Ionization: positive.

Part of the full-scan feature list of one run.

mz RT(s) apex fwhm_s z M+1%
140.998 508 9.6e0 8 - -
111.521 509 1.1e1 7 - -
153.991 509 8.4e0 4 - -
547.282 510 3.0e0 5 - -
127.979 510 3.0e0 5 - -
141.961 510 4.0e1 4 - -
101.509 510 5.1e0 3 - -
115.965 511 2.2e1 10 - -
154.994 511 1.9e1 11 - -
137.987 512 6.1e0 5 - -
112.959 512 1.1e1 10 - -
110.522 512 4.1e0 3 - -
142.970 513 7.1e0 6 - -
149.027 513 2.0e0 3 - -
115.969 514 1.8e1 7 - -
125.973 514 4.1e0 5 - -
153.978 514 4.1e0 5 - -
236.941 515 1.1e1 7 - -
204.970 515 4.1e0 4 - -
241.886 515 2.0e1 11 - -
117.966 515 9.1e0 8 - -
433.265 515 2.0e0 6 - -
126.958 516 7.1e0 4 - -
195.916 516 3.0e0 4 - -
102.089 517 6.8e0 3 - -
169.982 517 2.3e1 4 - -
158.011 517 1.3e1 5 - -
137.983 518 3.0e0 4 - -
115.965 518 1.6e1 4 - -
433.265 518 2.0e0 6 - -
110.018 519 2.2e1 4 - -
156.975 519 1.2e1 7 - -
110.517 519 3.0e0 3 - -
169.977 519 1.2e1 6 - -
213.883 519 3.0e0 5 - -
117.940 520 9.8e0 3 - -
124.954 520 3.0e0 3 - -
259.900 521 4.1e0 5 - -
204.966 521 3.0e0 3 - -
115.969 522 1.8e1 3 - -
236.939 522 9.1e0 5 - -
274.279 522 5.1e0 4 - -
100.012 522 4.2e0 5 - -
131.936 522 4.1e0 3 - -
101.014 522 3.0e0 5 - -
142.962 523 6.1e0 3 - -
154.994 523 2.2e1 7 - -
171.996 523 1.1e1 4 - -
273.176 524 3.0e0 3 - -
110.520 525 4.1e0 3 - -
140.994 526 1.1e1 3 - -
153.001 526 4.1e0 4 - -
111.521 526 1.5e1 21 - -
156.971 526 9.9e0 4 - -
112.520 526 9.1e0 8 - -
139.991 527 2.2e1 5 - -
100.017 527 5.2e0 3 - -
110.018 528 2.7e1 4 - -
308.216 528 2.0e0 5 - -
113.015 528 1.1e1 8 - -
182.981 529 1.7e1 5 - -
115.966 529 1.5e1 9 - -
102.013 530 8.7e0 12 - -
117.936 531 6.1e0 6 - -
154.994 532 1.5e1 4 - -
144.986 532 6.1e0 7 - -
143.964 532 1.4e1 4 - -
145.936 532 1.0e1 3 - -
156.964 532 7.0e0 4 - -
107.066 532 2.0e0 3 - -
158.006 533 1.8e1 13 - -
114.970 533 1.0e1 6 - -
110.522 533 5.1e0 6 - -
253.912 533 3.0e0 4 - -
127.974 533 5.1e0 7 - -
185.995 534 3.0e0 3 - -
140.953 534 3.0e0 6 - -
208.949 534 6.1e0 5 - -
126.973 534 6.1e0 3 - -
153.124 534 4.1e0 4 - -
171.153 535 3.0e0 7 - -
111.985 535 2.2e1 12 - -
149.034 535 2.0e0 5 - -
126.949 535 2.0e0 5 - -
112.958 536 1.6e1 4 - -
148.975 536 3.0e0 5 - -
169.979 536 1.2e1 3 - -
145.934 537 1.4e1 5 - -
127.963 537 5.1e0 7 - -
101.089 537 3.0e0 5 - -
140.953 538 3.0e0 6 - -
141.961 539 4.0e1 2 - -
112.964 539 1.4e1 6 - -
153.986 539 8.5e0 7 - -
369.166 539 9.1e0 3 - -
110.527 539 3.0e0 5 - -
410.164 540 1.3e1 4 - -
171.151 540 4.2e0 4 - -
124.952 540 4.1e0 5 - -
467.223 541 1.1e1 5 - -
366.038 541 1.1e1 3 - -
102.033 541 8.0e0 7 - -
106.073 541 5.1e0 2 - -
487.104 541 1.9e1 5 - -
223.989 541 8.1e0 3 - -
222.063 541 8.1e0 3 - -
245.872 541 2.0e0 4 - -
488.264 542 1.3e1 4 - -
489.212 542 7.0e0 5 - -
101.073 542 6.1e0 8 - -
171.998 543 1.5e1 10 - -
306.886 543 3.0e0 4 - -
267.131 543 3.1e1 4 - -
155.002 543 1.4e1 5 - -
288.295 544 9.1e0 6 - -
258.898 544 1.1e1 4 - -
156.980 544 1.1e1 4 - -
106.078 544 8.1e0 4 - -
165.986 544 8.1e0 4 - -
177.059 544 4.1e0 5 - -
143.963 545 1.4e1 5 - -
221.056 545 5.1e0 6 - -
482.094 545 3.0e0 4 - -
433.246 546 2.9e1 11 - -
100.510 546 2.3e1 24 - -
139.993 546 2.0e1 7 - -
111.523 546 1.8e1 7 - -
112.519 546 8.1e0 5 - -
113.020 546 1.3e1 3 - -
281.100 546 1.3e1 6 - -
369.174 546 1.2e1 9 - -
119.054 546 5.1e0 3 - -
212.884 546 2.0e0 4 - -
117.936 547 5.1e0 7 - -
101.503 547 3.0e0 5 - -
141.961 548 3.8e1 6 - -
149.035 548 8.1e0 3 - -
129.952 548 4.1e0 6 - -
159.969 548 1.3e1 11 - -
151.994 548 2.0e0 5 - -
171.991 549 1.3e1 5 - -
115.966 549 1.3e1 6 - -
114.973 549 1.2e1 5 - -
143.048 549 5.1e0 4 - -
355.177 549 4.1e0 4 - -
112.961 549 1.2e1 4 - -
101.507 550 4.1e0 9 - -
170.967 550 3.0e0 4 - -
113.132 550 3.0e0 5 - -
149.029 550 8.1e0 5 - -
114.013 550 4.1e0 4 - -
281.101 551 1.2e1 3 - -
419.236 552 2.1e1 7 - -
143.957 552 1.8e1 9 - -
158.004 552 1.2e1 6 - -
410.165 553 1.4e1 6 - -
425.149 553 8.4e0 3 - -
117.960 553 6.1e0 7 - -
474.257 553 2.9e1 6 - -
111.986 553 1.6e1 15 - -
159.961 553 1.2e1 5 - -
386.194 554 4.1e0 4 - -
441.107 554 3.0e0 4 - -
241.897 554 1.8e1 5 - -
102.127 554 3.0e0 4 - -
116.975 555 4.1e0 2 - -
121.064 555 1.3e1 4 - -
112.521 555 9.1e0 4 - -
369.168 555 8.1e0 4 - -
171.161 556 5.1e0 4 - -
153.980 557 8.4e0 6 - -
201.011 557 7.1e0 6 - -
101.068 557 6.2e0 5 - -
156.988 558 1.1e1 3 - -
114.016 558 3.0e0 5 - -
117.961 559 1.1e1 2 - -
182.982 559 1.6e1 5 - -
159.971 559 1.6e1 10 - -
143.963 559 1.4e1 8 - -
149.952 559 8.1e0 8 - -
102.127 559 5.1e0 4 - -
110.961 559 3.0e0 3 - -
115.972 561 1.9e1 4 - -
156.968 561 9.1e0 6 - -
110.523 561 6.1e0 4 - -
101.506 561 4.1e0 6 - -
306.901 561 4.1e0 3 - -
100.512 561 1.9e1 6 - -
100.508 562 1.9e1 10 - -
199.990 562 6.4e0 4 - -
140.997 563 7.9e0 5 - -
124.962 563 5.1e0 4 - -
115.968 563 1.7e1 3 - -
112.962 563 1.4e1 5 - -
171.997 563 9.1e0 3 - -
130.007 563 9.1e0 4 - -
139.024 564 6.0e0 3 - -
101.010 564 3.0e0 6 - -
146.992 564 3.0e0 4 - -
117.934 565 5.1e0 6 - -
115.933 565 2.0e0 5 - -
208.946 565 4.1e0 4 - -
156.981 566 9.9e0 10 - -
159.965 566 1.1e1 4 - -
113.014 566 1.0e1 3 - -
111.986 567 2.4e1 4 - -
117.962 567 1.0e1 6 - -
139.990 567 2.6e1 7 - -
391.287 567 5.1e0 2 - -
124.955 567 2.0e0 3 - -
275.207 568 6.1e0 7 - -
100.009 568 6.1e0 5 - -
144.986 568 4.1e0 3 - -
113.017 569 1.1e1 2 - -
101.071 569 7.1e0 4 - -
153.128 569 4.1e0 8 - -
129.957 569 4.1e0 3 - -
140.999 570 1.0e1 4 - -
159.960 570 8.1e0 3 - -
131.936 570 3.0e0 3 - -
111.523 571 2.3e1 25 - -
147.933 571 3.0e0 3 - -
170.095 572 3.0e0 4 - -
142.971 572 8.1e0 6 - -
102.017 572 6.1e0 4 - -
127.968 572 5.1e0 6 - -
137.983 572 5.1e0 5 - -
109.528 572 4.1e0 4 - -
239.894 573 4.1e0 3 - -
241.894 573 2.1e1 6 - -
157.085 573 3.0e0 3 - -
169.984 574 2.3e1 7 - -
112.960 574 1.3e1 5 - -
100.013 575 1.0e1 7 - -
101.508 575 7.1e0 3 - -
158.002 575 1.1e1 6 - -
224.002 575 6.1e0 2 - -
102.030 575 4.2e0 3 - -
102.507 576 2.0e0 7 - -
170.991 576 3.0e0 6 - -
112.490 577 3.0e0 6 - -
115.967 577 2.1e1 3 - -
139.990 578 2.4e1 8 - -
303.885 578 6.9e0 5 - -
142.963 578 6.2e0 4 - -
112.963 579 1.1e1 4 - -
100.010 579 6.1e0 3 - -
182.991 580 1.4e1 3 - -
143.962 581 1.7e1 7 - -
113.018 581 1.3e1 7 - -
112.521 581 1.0e1 3 - -
137.990 582 1.0e1 5 - -
259.895 582 3.0e0 5 - -
139.991 582 2.9e1 13 - -
111.986 582 2.5e1 3 - -
149.954 583 1.0e1 4 - -
141.002 583 9.1e0 4 - -
137.985 583 6.1e0 4 - -
149.036 584 4.1e0 6 - -
259.895 584 3.0e0 5 - -
184.992 585 1.7e1 9 - -
112.961 585 1.6e1 8 - -
350.275 585 4.1e0 5 - -
111.774 585 3.0e0 4 - -
115.970 586 2.1e1 7 - -
156.976 586 1.9e1 5 - -
159.961 586 9.7e0 6 - -
387.182 586 3.0e0 3 - -
114.973 587 1.1e1 13 - -
165.984 587 5.1e0 2 - -
102.093 587 3.0e0 5 - -
241.885 589 1.6e1 4 - -
242.878 589 4.1e0 6 - -
158.000 590 1.5e1 4 - -
149.025 590 5.1e0 3 - -
171.993 591 1.2e1 7 - -
102.013 591 4.1e0 3 - -
259.887 591 3.0e0 2 - -
169.985 591 1.5e1 4 - -
141.001 591 1.2e1 5 - -
102.511 591 4.1e0 3 - -
100.015 592 1.0e1 7 - -
124.959 592 6.1e0 3 - -
131.975 592 5.4e0 5 - -
100.507 592 1.8e1 4 - -
171.156 592 3.0e0 5 - -
176.974 593 9.1e0 3 - -
101.071 593 5.1e0 6 - -
256.905 593 5.1e0 3 - -
275.896 594 7.1e0 4 - -
115.966 594 1.9e1 6 - -
111.986 594 1.8e1 18 - -
138.973 595 4.1e0 3 - -
100.511 595 2.5e1 32 - -
154.994 595 2.2e1 4 - -
102.010 596 4.1e0 4 - -
260.880 596 4.1e0 5 - -
209.957 596 2.0e0 6 - -
158.011 597 1.6e1 7 - -
223.987 597 4.1e0 3 - -
111.520 598 2.0e1 5 - -
169.980 598 1.4e1 7 - -
100.510 598 2.5e1 12 - -
117.962 598 9.1e0 7 - -
144.987 598 8.1e0 6 - -
149.956 599 5.1e0 6 - -
101.504 599 3.0e0 4 - -
110.951 599 2.0e0 5 - -
112.521 600 1.1e1 13 - -
171.160 600 3.0e0 4 - -
365.131 600 2.0e0 3 - -
113.016 600 1.1e1 9 - -
112.516 601 1.2e1 7 - -
129.952 601 5.1e0 5 - -
109.027 601 4.1e0 5 - -
159.972 601 1.4e1 7 - -
102.014 602 7.1e0 6 - -
137.963 602 6.1e0 5 - -
100.010 603 7.1e0 9 - -
243.891 604 1.3e1 3 - -
101.010 604 3.0e0 4 - -
112.516 605 1.4e1 4 - -
165.984 605 8.1e0 2 - -
115.966 605 1.8e1 7 - -
258.899 605 1.1e1 4 - -
361.322 606 4.7e0 5 - -
154.995 607 1.3e1 3 - -
126.963 607 5.1e0 6 - -
111.520 608 1.9e1 9 - -
153.969 608 7.6e0 3 - -
100.016 609 6.1e0 6 - -
101.511 609 5.1e0 5 - -
186.966 609 3.7e1 5 - -
112.964 609 1.4e1 11 - -
350.255 609 4.1e0 4 - -
101.506 609 3.5e0 6 - -
172.001 610 1.1e1 5 - -
167.994 610 3.0e0 5 - -
114.011 610 3.0e0 5 - -
694.406 610 3.6e1 10 - -
730.287 611 3.5e1 6 - -
335.266 611 2.2e1 5 - -
109.029 611 2.0e0 4 - -
497.312 611 3.6e1 8 - -
677.380 611 9.1e0 7 - -
460.264 611 8.1e0 4 - -
144.996 612 7.1e0 6 - -
366.150 612 1.6e1 5 - -
243.893 612 6.1e0 4 - -
367.149 613 2.6e1 6 - -
368.155 613 1.5e1 9 - -
100.013 613 8.1e0 7 - -
102.513 613 5.1e0 4 - -
497.320 614 2.4e1 11 - -
367.161 614 2.6e1 5 - -
130.007 614 1.0e1 7 - -
335.257 614 8.5e0 3 - -
115.968 615 1.9e1 9 - -
158.000 615 9.1e0 7 - -
110.519 615 6.1e0 4 - -
126.961 616 1.0e1 3 - -
100.964 616 2.0e0 4 - -
241.885 617 1.4e1 5 - -
365.147 617 3.0e0 4 - -
659.374 618 2.3e1 4 - -
100.024 618 4.1e0 6 - -
453.249 618 5.1e0 4 - -
116.971 618 3.0e0 5 - -
171.993 619 1.2e1 10 - -
111.776 619 2.0e0 5 - -
171.998 619 1.2e1 5 - -
158.000 619 9.1e0 7 - -
615.283 620 3.0e0 3 - -
241.888 621 1.6e1 5 - -
143.960 621 2.0e1 4 - -
128.954 622 3.6e1 4 - -
141.962 622 3.5e1 2 - -
701.328 622 6.1e0 4 - -
569.239 622 5.1e0 3 - -
101.010 622 4.1e0 6 - -
100.511 623 2.4e1 31 - -
140.994 623 1.3e1 3 - -
158.006 623 1.3e1 4 - -
101.070 623 9.8e0 4 - -
101.507 623 5.1e0 5 - -
460.270 623 3.0e0 2 - -
101.967 623 3.0e0 5 - -
143.965 623 2.1e1 6 - -
415.234 623 7.1e0 3 - -
102.016 623 6.1e0 5 - -
111.519 624 1.7e1 7 - -
159.964 624 8.1e0 5 - -
261.230 624 1.5e1 3 - -
112.518 625 1.4e1 10 - -
169.984 625 1.2e1 3 - -
100.014 625 1.1e1 4 - -
156.994 625 1.0e1 5 - -
109.023 625 6.1e0 2 - -
478.284 625 4.1e0 6 - -
368.152 625 1.8e1 5 - -
